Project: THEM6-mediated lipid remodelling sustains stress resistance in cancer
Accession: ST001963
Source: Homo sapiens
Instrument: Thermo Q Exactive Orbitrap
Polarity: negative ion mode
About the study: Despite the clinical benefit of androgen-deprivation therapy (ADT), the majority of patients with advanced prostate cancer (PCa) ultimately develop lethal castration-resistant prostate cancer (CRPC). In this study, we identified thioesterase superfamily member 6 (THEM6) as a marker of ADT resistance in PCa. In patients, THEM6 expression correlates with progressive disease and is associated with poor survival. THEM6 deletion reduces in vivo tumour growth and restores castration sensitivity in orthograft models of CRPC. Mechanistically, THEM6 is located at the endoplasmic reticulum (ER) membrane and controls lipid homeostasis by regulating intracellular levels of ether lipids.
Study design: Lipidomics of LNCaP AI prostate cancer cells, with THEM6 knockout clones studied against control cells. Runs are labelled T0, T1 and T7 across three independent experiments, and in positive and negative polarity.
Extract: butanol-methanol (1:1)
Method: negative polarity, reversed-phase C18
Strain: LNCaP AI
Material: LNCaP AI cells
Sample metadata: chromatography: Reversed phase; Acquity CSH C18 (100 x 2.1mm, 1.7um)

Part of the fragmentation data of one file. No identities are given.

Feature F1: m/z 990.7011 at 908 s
96.970 / 862
194.947 / 254
198.917 / 197
475.725 / 249
526.746 / 230
562.766 / 308
580.770 / 258
598.787 / 999

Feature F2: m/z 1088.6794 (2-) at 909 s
162.974 / 104
176.935 / 120
192.949 / 116
223.282 / 123
279.124 / 120
353.386 / 144
377.277 / 160
405.163 / 162
418.758 / 156
521.800 / 161
580.776 / 236
598.787 / 892
647.777 / 167
696.767 / 999

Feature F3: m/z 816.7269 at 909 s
78.959 / 243
91.098 / 257
92.947 / 282
96.970 / 999
138.838 / 256
239.243 / 262
355.312 / 249
540.637 / 259
544.837 / 286
566.739 / 628
584.750 / 418
602.752 / 294
628.705 / 310
657.207 / 348

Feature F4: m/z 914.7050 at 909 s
78.959 / 420
80.096 / 221
87.024 / 209
96.969 / 976
116.912 / 228
176.937 / 288
194.947 / 274
216.928 / 258
566.737 / 999
584.749 / 446
602.753 / 466
620.765 / 435
628.690 / 324
764.728 / 298

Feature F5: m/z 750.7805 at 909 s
96.970 / 543
176.936 / 282
194.947 / 424
216.929 / 311
314.902 / 54
318.876 / 122
336.886 / 95
379.327 / 66
402.813 / 109
420.825 / 616
438.836 / 383
456.845 / 999
539.212 / 67

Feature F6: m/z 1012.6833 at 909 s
90.995 / 289
91.072 / 377
96.970 / 999
106.882 / 249
194.948 / 382
200.205 / 353
402.763 / 323
417.377 / 286
441.493 / 297
581.237 / 320
607.932 / 375
643.246 / 304
650.373 / 323
663.834 / 332
848.073 / 352

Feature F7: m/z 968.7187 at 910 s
70.089 / 168
96.969 / 246
170.879 / 182
194.947 / 999
206.202 / 183
292.978 / 185
460.812 / 209
525.898 / 191
576.807 / 804
923.546 / 255

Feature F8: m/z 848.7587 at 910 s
72.930 / 105
96.970 / 664
104.041 / 114
176.936 / 192
194.947 / 682
420.825 / 208
438.836 / 486
456.846 / 999
464.448 / 139
521.685 / 159
775.406 / 135

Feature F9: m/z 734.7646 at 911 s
78.959 / 205
96.970 / 999
176.937 / 421
194.946 / 506
198.918 / 196
216.928 / 410
251.936 / 113
269.781 / 94
343.234 / 111
701.458 / 120
717.480 / 115

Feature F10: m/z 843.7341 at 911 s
78.959 / 218
79.108 / 196
96.969 / 999
110.086 / 186
141.831 / 170
194.946 / 243
198.919 / 198
427.383 / 187
504.587 / 187

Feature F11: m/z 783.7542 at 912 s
66.060 / 108
78.959 / 139
96.969 / 999
101.947 / 105
157.167 / 121
160.145 / 114
176.936 / 422
194.947 / 442
198.919 / 148
216.928 / 217
402.256 / 107
459.122 / 108
468.318 / 111
666.348 / 151

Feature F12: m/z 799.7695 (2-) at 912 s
118.415 / 94
141.487 / 104
176.936 / 615
194.947 / 999
216.928 / 156
225.242 / 137
226.084 / 131
310.659 / 174
541.743 / 214
602.763 / 187
689.823 / 223
718.750 / 990
816.726 / 678
1022.368 / 241

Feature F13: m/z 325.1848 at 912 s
117.048 / 7
183.013 / 32
208.919 / 8
325.185 / 999

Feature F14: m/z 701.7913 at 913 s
76.963 / 105
96.970 / 999
130.027 / 100
176.936 / 529
194.947 / 641
342.266 / 120
435.404 / 116
448.934 / 121
517.241 / 119
532.457 / 109
581.989 / 121

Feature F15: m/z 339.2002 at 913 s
96.970 / 36
136.939 / 22
200.923 / 52
218.933 / 26
283.165 / 27
302.870 / 49
339.200 / 999

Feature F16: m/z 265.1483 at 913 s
96.960 / 272
265.148 / 999

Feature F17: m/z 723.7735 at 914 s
78.959 / 132
96.970 / 999
176.936 / 617
194.947 / 514
198.919 / 143
410.689 / 91
425.172 / 95
538.994 / 106
576.448 / 118

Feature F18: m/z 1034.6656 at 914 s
78.959 / 735
96.970 / 786
112.095 / 735
153.126 / 675
668.692 / 970
740.735 / 999
770.673 / 839
783.229 / 828

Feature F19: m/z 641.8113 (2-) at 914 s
89.936 / 78
91.089 / 79
91.316 / 208
96.970 / 792
149.067 / 75
163.575 / 91
169.846 / 80
176.936 / 458
194.947 / 999
216.928 / 363
344.351 / 81
544.756 / 344
562.766 / 195
580.780 / 410
598.793 / 578
606.300 / 101
696.765 / 296
1006.602 / 104

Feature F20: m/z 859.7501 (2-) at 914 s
124.152 / 56
145.213 / 70
176.936 / 212
194.946 / 999
369.759 / 81
423.633 / 80
445.248 / 87
551.032 / 103
704.712 / 100
740.731 / 452
754.787 / 114
838.709 / 562
936.686 / 210
1378.039 / 123

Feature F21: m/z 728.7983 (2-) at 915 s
116.266 / 135
116.897 / 136
142.121 / 166
142.176 / 127
148.768 / 126
151.042 / 132
156.766 / 130
194.947 / 327
210.496 / 126
214.273 / 167
214.421 / 132
318.879 / 271
336.890 / 999
338.063 / 153
366.144 / 136
434.865 / 324
889.181 / 189
903.226 / 193

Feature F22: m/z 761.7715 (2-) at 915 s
106.616 / 121
117.388 / 110
117.653 / 109
170.950 / 101
176.937 / 887
194.947 / 999
216.929 / 230
294.517 / 96
686.700 / 175
704.711 / 377
722.718 / 233
740.729 / 387
838.707 / 819

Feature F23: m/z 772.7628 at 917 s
96.970 / 449
176.936 / 330
194.947 / 364
216.928 / 123
256.104 / 97
289.808 / 91
300.867 / 116
420.825 / 88
424.796 / 393
442.807 / 999
460.819 / 906
469.932 / 80
478.829 / 773
522.774 / 235
540.782 / 78
558.793 / 132
576.811 / 116
679.767 / 78

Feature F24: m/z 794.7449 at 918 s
78.959 / 175
96.970 / 999
176.936 / 129
198.919 / 229
199.050 / 133
216.929 / 225
248.311 / 139
368.763 / 127
464.789 / 556
501.826 / 140
526.746 / 500
541.378 / 152
544.675 / 172
544.755 / 656
562.760 / 394
580.777 / 215
598.784 / 165

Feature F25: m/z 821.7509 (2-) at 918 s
148.107 / 112
176.936 / 725
193.046 / 113
194.947 / 999
205.634 / 113
216.927 / 142
276.464 / 125
284.488 / 144
409.981 / 152
481.872 / 139
527.826 / 146
562.760 / 178
762.695 / 205
806.657 / 163
838.699 / 217
860.691 / 572
958.670 / 689
967.623 / 167

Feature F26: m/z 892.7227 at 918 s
96.970 / 994
194.947 / 429
198.919 / 330
216.928 / 291
465.391 / 260
495.100 / 253
526.747 / 921
535.850 / 214
544.757 / 999
562.764 / 334
580.777 / 456
598.787 / 834

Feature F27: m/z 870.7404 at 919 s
78.959 / 163
96.970 / 910
117.106 / 185
176.936 / 727
194.946 / 920
198.918 / 214
418.349 / 192
442.807 / 627
460.819 / 810
478.829 / 999
576.807 / 837
729.817 / 215

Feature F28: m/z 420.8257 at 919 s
80.965 / 999
138.128 / 252
321.165 / 341

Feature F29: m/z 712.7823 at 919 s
63.944 / 74
67.016 / 75
78.053 / 75
78.958 / 97
90.087 / 69
96.970 / 999
102.913 / 81
136.843 / 82
176.936 / 429
192.837 / 82
194.947 / 563
198.768 / 97
216.926 / 85
288.726 / 93
537.514 / 87
695.910 / 105

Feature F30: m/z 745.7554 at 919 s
54.045 / 140
59.980 / 150
78.959 / 358
96.970 / 999
110.084 / 141
176.936 / 352
176.950 / 153
198.919 / 279
216.929 / 180
227.066 / 163
293.785 / 156
400.252 / 165
